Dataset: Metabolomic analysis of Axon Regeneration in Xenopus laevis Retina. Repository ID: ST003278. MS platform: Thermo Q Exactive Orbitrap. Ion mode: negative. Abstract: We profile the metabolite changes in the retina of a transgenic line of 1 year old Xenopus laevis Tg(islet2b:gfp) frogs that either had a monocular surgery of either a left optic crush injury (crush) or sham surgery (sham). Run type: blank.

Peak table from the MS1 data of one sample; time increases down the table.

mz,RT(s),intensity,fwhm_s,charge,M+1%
145.050,749,1.0e3,46,-,-
234.761,749,9.4e2,23,-,-
276.918,749,7.9e2,15,-,-
222.811,749,7.8e2,16,-,-
159.956,749,7.7e2,18,-,-
328.128,749,6.8e2,24,-,-
230.900,749,6.8e2,16,-,-
224.077,749,6.6e2,11,-,-
480.954,749,6.0e2,26,-,-
208.987,749,4.5e2,22,-,-
789.289,750,8.6e2,24,-,-
180.899,752,1.2e4,8,-,-
183.848,752,4.6e3,21,-,-
316.948,752,3.8e3,10,-,-
141.016,752,3.4e3,8,-,-
173.084,752,3.3e3,19,-,-
167.931,752,3.1e3,10,-,-
162.902,752,2.9e3,25,-,-
150.924,752,2.1e3,19,-,-
217.962,752,2.1e3,27,-,-
298.096,752,1.8e3,22,-,-
121.943,752,1.8e3,21,-,-
150.941,752,1.8e3,26,-,-
197.962,752,1.8e3,10,-,-
202.987,752,1.7e3,16,-,-
174.094,752,1.7e3,8,-,-
325.184,752,1.7e3,22,-,-
276.992,752,1.7e3,23,-,-
232.763,752,1.6e3,8,-,-
230.766,752,1.6e3,26,-,-
257.919,752,1.6e3,11,-,-
169.833,752,1.4e3,10,-,-
129.055,752,1.1e3,15,-,-
391.189,752,1.1e3,27,-,-
205.947,752,1.1e3,22,-,-
139.006,752,1.1e3,22,-,-
364.890,752,1.1e3,26,-,-
169.928,752,1.0e3,38,-,-
152.924,752,1.0e3,19,-,-
178.903,752,1.0e3,8,-,-
206.789,752,1.0e3,18,-,-
222.955,752,1.0e3,23,-,-
141.867,752,1.0e3,29,-,-
108.934,752,9.9e2,18,-,-
339.200,752,9.4e2,16,-,-
190.957,752,9.4e2,16,-,-
320.935,752,8.5e2,18,-,-
300.093,752,7.6e2,13,-,-
216.964,752,7.5e2,23,-,-
119.975,752,7.5e2,16,-,-
249.942,752,6.9e2,58,-,-
210.962,752,6.8e2,11,-,-
261.906,752,6.7e2,18,-,-
127.000,754,2.5e4,10,-,-
180.972,754,2.3e4,10,1,4
129.975,754,1.2e4,8,-,-
248.960,754,1.1e4,7,-,-
128.958,754,1.0e4,12,-,-
212.979,754,8.7e3,68,-,-
194.988,754,8.3e3,12,-,-
194.915,754,8.1e3,13,-,-
174.955,754,6.3e3,11,-,-
188.971,754,4.6e3,10,-,-
330.964,754,4.6e3,7,-,-
228.994,754,4.2e3,37,-,-
206.944,754,3.8e3,22,-,-
142.896,754,3.6e3,13,-,-
219.096,754,3.4e3,32,-,-
196.912,754,2.9e3,15,-,-
174.864,754,2.6e3,19,-,-
178.976,754,2.4e3,38,-,-
238.931,754,2.3e3,19,-,-
248.887,754,2.2e3,24,-,-
208.930,754,2.2e3,13,-,-
209.004,754,1.9e3,19,-,-
172.940,754,1.6e3,22,-,-
168.988,754,1.5e3,62,-,-
156.911,754,1.5e3,30,-,-
184.959,754,8.7e2,26,-,-
334.902,754,6.8e2,23,-,-
91.876,755,7.8e2,67,-,-
110.974,755,6.2e2,16,-,-
91.003,758,9.5e3,11,-,-
91.004,758,3.7e3,14,-,-
106.021,758,2.7e3,14,-,-
96.986,758,2.1e3,19,-,-
91.005,758,1.4e3,18,-,-
87.702,760,4.9e2,9,-,-
94.989,763,5.6e3,11,-,-
90.993,763,1.4e3,18,-,-
125.872,763,7.9e2,32,-,-
204.943,766,2.9e4,8,-,-
190.928,766,2.5e4,10,-,-
184.886,766,1.6e4,10,-,-
180.899,766,1.3e4,10,-,-
218.959,766,1.3e4,8,-,-
186.883,766,1.1e4,8,-,-
102.956,766,9.0e3,8,-,-
138.859,766,8.6e3,8,-,-
126.880,766,6.1e3,10,-,-
